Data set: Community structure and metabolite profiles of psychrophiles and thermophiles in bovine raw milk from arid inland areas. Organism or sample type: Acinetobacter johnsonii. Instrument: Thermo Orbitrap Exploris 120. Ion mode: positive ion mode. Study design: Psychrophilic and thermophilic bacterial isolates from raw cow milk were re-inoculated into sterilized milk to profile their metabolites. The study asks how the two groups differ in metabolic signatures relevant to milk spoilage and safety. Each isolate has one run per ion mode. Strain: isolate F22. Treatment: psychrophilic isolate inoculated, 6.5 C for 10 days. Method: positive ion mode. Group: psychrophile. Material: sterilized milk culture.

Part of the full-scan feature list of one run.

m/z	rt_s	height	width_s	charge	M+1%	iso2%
802.6898	376	1.3e5	44	-	-	-
181.1228	376	8.4e4	3	-	-	-
328.2260	376	2.3e5	2	-	-	-
386.2105	376	2.2e5	2	-	-	-
182.9623	376	1.4e5	34	-	-	-
351.3014	376	8.4e4	2	-	-	-
128.0709	376	5.9e4	4	-	-	-
850.5467	376	3.3e5	42	-	-	-
209.1542	376	3.0e5	3	-	-	-
398.8432	376	2.0e5	29	-	-	-
354.9331	376	1.3e5	79	-	-	-
812.6176	376	8.7e4	8	-	-	-
385.3489	376	8.1e4	20	-	-	-
248.1705	376	5.9e4	3	-	-	-
866.6620	376	5.6e4	3	-	-	-
446.4039	376	3.6e5	3	1	29	-
433.3298	376	2.5e5	3	2	55	-
856.5057	376	2.0e5	41	-	-	-
638.3907	376	1.6e5	5	-	-	-
359.2420	376	1.2e5	6	-	-	-
333.2051	376	1.0e5	3	-	-	-
715.4300	376	1.0e5	12	-	-	-
811.6054	376	8.2e4	16	-	-	-
602.5239	376	6.1e4	3	-	-	-
379.3694	376	5.8e4	2	-	-	-
430.0894	376	5.7e4	3	-	-	-
244.1914	376	5.5e4	10	-	-	-
616.4082	377	1.6e5	5	-	-	-
475.3470	377	1.1e5	14	-	-	-
193.1592	377	6.0e4	3	-	-	-
456.4428	377	1.7e5	2	-	-	-
258.2433	377	9.7e4	3	-	-	-
268.2646	377	7.6e4	10	-	-	-
145.9859	377	6.5e4	5	-	-	-
801.6873	377	2.5e5	47	-	-	-
704.5806	377	1.1e5	42	-	-	-
741.4446	377	8.2e4	8	-	-	-
686.4758	377	7.0e4	5	-	-	-
226.9520	377	5.7e4	4	-	-	-
339.3189	378	1.6e5	15	-	-	-
129.0913	378	1.1e5	3	-	-	-
440.3188	378	1.1e5	4	-	-	-
226.2172	378	9.5e4	12	-	-	-
411.3630	378	8.4e4	12	-	-	-
263.2376	378	8.2e4	13	-	-	-
212.2015	378	8.1e4	7	-	-	-
119.0139	378	6.6e4	2	-	-	-
540.4497	378	6.6e4	2	-	-	-
504.3245	378	6.1e4	1	-	-	-
113.0964	378	2.9e5	3	-	-	-
338.3776	378	2.8e5	15	-	-	-
386.3647	378	2.3e5	2	-	-	-
835.5268	378	1.2e5	41	-	-	-
179.1072	378	7.5e4	5	-	-	-
806.5698	378	7.4e4	4	-	-	-
785.5884	378	7.1e4	5	-	-	-
617.4111	378	5.7e4	2	-	-	-
115.0756	378	1.8e5	2	-	-	-
343.2866	378	1.7e5	24	-	-	-
418.3365	378	1.0e5	3	-	-	-
745.5581	378	8.1e4	16	-	-	-
150.0271	378	5.5e4	4	-	-	-
285.2992	378	5.1e4	2	-	-	-
320.2572	378	1.9e5	3	-	-	-
215.1260	378	8.7e4	28	-	-	-
230.2485	378	7.9e4	8	-	-	-
786.5368	378	5.8e4	3	-	-	-
102.6161	378	5.0e4	1	-	-	-
546.8405	378	5.0e4	2	-	-	-
391.2465	379	3.8e5	2	1	29	-
406.0731	379	3.0e5	3	1	26	64
197.1543	379	1.5e5	2	-	-	-
303.3056	379	1.4e5	11	-	-	-
641.3467	379	8.4e4	6	-	-	-
183.0809	379	8.1e4	3	-	-	-
410.3879	379	8.1e4	3	-	-	-
758.2240	379	7.9e4	2	-	-	-
524.4319	379	7.7e4	2	-	-	-
137.1078	379	6.7e4	3	-	-	-
317.2108	379	6.6e4	4	-	-	-
787.6708	379	3.4e5	52	-	-	-
351.2539	379	2.4e5	2	-	-	-
399.3488	379	1.8e5	29	-	-	-
656.7890	379	1.5e5	8	-	-	-
673.1161	379	1.1e5	7	-	-	-
369.2649	379	1.0e5	3	-	-	-
390.2992	379	9.2e4	12	-	-	-
586.4464	379	7.8e4	1	-	-	-
240.2328	379	7.5e4	14	-	-	-
468.4433	379	6.8e4	2	-	-	-
600.4727	379	5.5e4	2	-	-	-
340.2855	379	2.0e5	2	-	-	-
414.3228	379	1.1e5	2	-	-	-
273.2547	379	6.4e4	3	-	-	-
675.6779	380	1.8e5	10	1	64	-
380.3399	380	1.7e5	43	-	-	-
224.9893	380	8.8e4	9	-	-	-
685.8055	380	8.6e4	5	-	-	-
281.2483	380	7.2e4	12	-	-	-
144.0660	380	5.5e4	4	-	-	-
680.6226	380	7.9e4	2	-	-	-
343.7882	380	7.5e4	5	-	-	-
425.3800	380	7.5e4	4	-	-	-
448.1003	380	6.8e4	2	-	-	-
407.3476	380	2.2e5	3	-	-	-
749.5364	380	8.0e4	4	-	-	-
671.5037	380	6.9e4	4	-	-	-
392.2886	380	6.4e4	5	-	-	-
835.6686	380	5.9e4	5	-	-	-
745.5022	380	5.4e4	2	-	-	-
319.2269	380	4.4e4	3	-	-	-
372.3484	381	3.4e5	3	1	24	-
255.2326	381	3.3e5	4	-	-	-
886.4895	381	2.6e5	2	1	70	-
237.2220	381	1.3e5	6	-	-	-
332.2237	381	1.1e5	1	-	-	-
217.1481	381	1.0e5	7	-	-	-
306.2805	381	8.7e4	5	-	-	-
401.2910	381	6.7e4	7	-	-	-
429.3733	381	6.1e4	3	-	-	-
186.9815	381	5.9e4	2	-	-	-
656.4544	381	1.8e5	5	-	-	-
299.2592	381	1.1e5	22	-	-	-
687.7921	381	1.1e5	4	-	-	-
269.2122	381	1.1e5	9	-	-	-
313.2384	381	8.9e4	5	-	-	-
614.1822	381	8.2e4	5	-	-	-
688.4555	381	8.2e4	2	-	-	-
401.3470	381	7.6e4	3	-	-	-
645.4171	381	7.0e4	3	-	-	-
310.3118	381	7.0e4	2	-	-	-
851.5495	381	1.7e5	37	-	-	-
671.1295	381	1.5e5	7	-	-	-
732.5538	381	1.0e5	10	-	-	-
844.6888	381	8.5e4	13	-	-	-
857.5090	381	8.3e4	3	-	-	-
193.1592	381	5.9e4	2	-	-	-
394.4052	381	2.3e5	3	-	-	-
672.7819	381	1.8e5	5	-	-	-
342.3744	381	1.4e5	5	-	-	-
658.4412	381	1.4e5	8	-	-	-
430.3904	381	1.1e5	2	-	-	-
496.4216	381	7.3e4	6	-	-	-
325.2016	381	7.3e4	1	-	-	-
662.5041	381	6.8e4	3	-	-	-
237.6613	382	1.5e5	5	-	-	-
438.2675	382	8.8e4	17	-	-	-
254.2487	382	8.3e4	2	-	-	-
504.3250	382	6.1e4	5	-	-	-
763.6046	382	5.3e4	2	-	-	-
816.7041	382	1.5e5	48	-	-	-
407.8487	382	1.2e5	11	2	58	-
710.4870	382	7.7e4	2	-	-	-
595.4742	382	6.5e4	4	-	-	-
656.6191	382	6.2e4	6	-	-	-
641.7792	382	2.0e5	7	1	48	-
393.2414	382	1.1e5	46	-	-	-
712.4917	382	1.0e5	3	-	-	-
296.3320	382	8.1e4	3	-	-	-
658.1062	383	1.9e5	6	-	-	-
589.5208	383	1.2e5	23	-	-	-
762.5999	383	1.2e5	30	-	-	-
297.1971	383	9.8e4	1	-	-	-
212.2016	383	8.2e4	3	-	-	-
230.2485	383	7.0e4	3	-	-	-
721.5097	383	6.2e4	1	-	-	-
671.7984	383	6.0e4	3	-	-	-
946.7807	383	1.6e5	3	1	62	-
844.3141	383	1.5e5	2	1	63	-
191.1437	383	1.3e5	3	-	-	-
644.4344	383	1.1e5	2	-	-	-
657.1234	383	1.1e5	6	-	-	-
224.9893	383	1.0e5	5	-	-	-
430.3543	383	7.2e4	2	-	-	-
643.4309	383	2.0e5	6	3	122	-
468.3133	383	9.5e4	3	-	-	-
444.2232	383	9.1e4	1	-	-	-
771.5167	383	8.7e4	16	-	-	-
669.1765	383	8.4e4	3	-	-	-
893.7244	383	7.7e4	4	-	-	-
454.4275	383	7.7e4	1	-	-	-
769.5609	383	7.2e4	5	-	-	-
145.0500	383	6.5e4	6	-	-	-
241.1782	383	2.0e5	2	-	-	-
658.7753	383	1.1e5	6	-	-	-
647.4593	383	8.7e4	3	-	-	-
677.5247	383	8.5e4	5	-	-	-
700.6456	383	8.1e4	3	-	-	-
709.4809	383	7.1e4	8	-	-	-
804.5542	383	6.9e4	3	-	-	-
642.1135	384	2.0e5	8	3	110	-
219.1963	384	1.9e5	3	-	-	-
397.3458	384	1.7e5	3	-	-	-
219.1388	384	1.1e5	1	-	-	-
878.7016	384	8.2e4	11	-	-	-
330.3376	384	8.0e4	1	-	-	-
859.5353	384	7.3e4	3	-	-	-
251.1649	384	2.5e5	3	-	-	-
392.8439	384	1.0e5	4	-	-	-
613.4326	384	9.9e4	7	-	-	-
